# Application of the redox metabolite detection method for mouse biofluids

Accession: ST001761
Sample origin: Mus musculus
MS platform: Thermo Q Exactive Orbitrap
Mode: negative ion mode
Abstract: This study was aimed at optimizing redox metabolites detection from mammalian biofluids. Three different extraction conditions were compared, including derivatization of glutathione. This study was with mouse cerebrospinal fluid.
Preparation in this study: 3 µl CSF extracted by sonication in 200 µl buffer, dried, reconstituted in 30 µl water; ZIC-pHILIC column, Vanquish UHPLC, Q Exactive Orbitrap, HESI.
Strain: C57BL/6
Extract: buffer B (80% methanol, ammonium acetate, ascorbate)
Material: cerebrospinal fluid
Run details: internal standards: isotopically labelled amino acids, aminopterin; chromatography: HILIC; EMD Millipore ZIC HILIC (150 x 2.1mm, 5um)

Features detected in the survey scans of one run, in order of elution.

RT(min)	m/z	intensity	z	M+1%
3.54	126.021	3.6e4	-	-
3.54	281.228	3.5e4	-	-
3.54	294.912	3.5e4	-	-
3.54	311.303	3.4e4	-	-
3.54	198.009	3.2e4	-	-
3.54	117.016	3.1e4	-	-
3.54	124.984	3.0e4	-	-
3.54	199.003	2.7e4	-	-
3.54	153.994	2.6e4	-	-
3.54	207.143	2.5e4	-	-
3.54	123.011	2.3e4	-	-
3.54	236.103	2.2e4	-	-
3.56	325.181	3.3e4	-	-
3.56	253.215	2.6e4	-	-
3.56	311.166	2.6e4	-	-
3.56	269.219	2.3e4	-	-
3.57	184.988	1.4e5	-	-
3.57	185.047	1.1e5	-	-
3.57	121.043	1.0e5	-	-
3.57	182.050	8.8e4	-	-
3.57	249.152	6.0e4	-	-
3.57	255.251	5.7e4	-	-
3.57	253.025	5.1e4	-	-
3.57	281.269	3.6e4	-	-
3.57	152.002	3.5e4	-	-
3.57	159.070	3.3e4	-	-
3.57	197.025	2.6e4	-	-
3.57	262.158	2.4e4	-	-
3.57	268.242	2.3e4	-	-
3.59	111.022	1.7e5	-	-
3.59	153.070	1.2e5	-	-
3.59	228.206	1.0e5	-	-
3.59	212.061	6.3e4	-	-
3.59	284.046	3.1e4	-	-
3.62	186.025	8.6e4	-	-
3.62	184.973	6.7e4	-	-
3.62	94.978	6.3e4	-	-
3.62	93.021	4.3e4	-	-
3.62	173.084	3.0e4	-	-
3.62	327.185	3.0e4	-	-
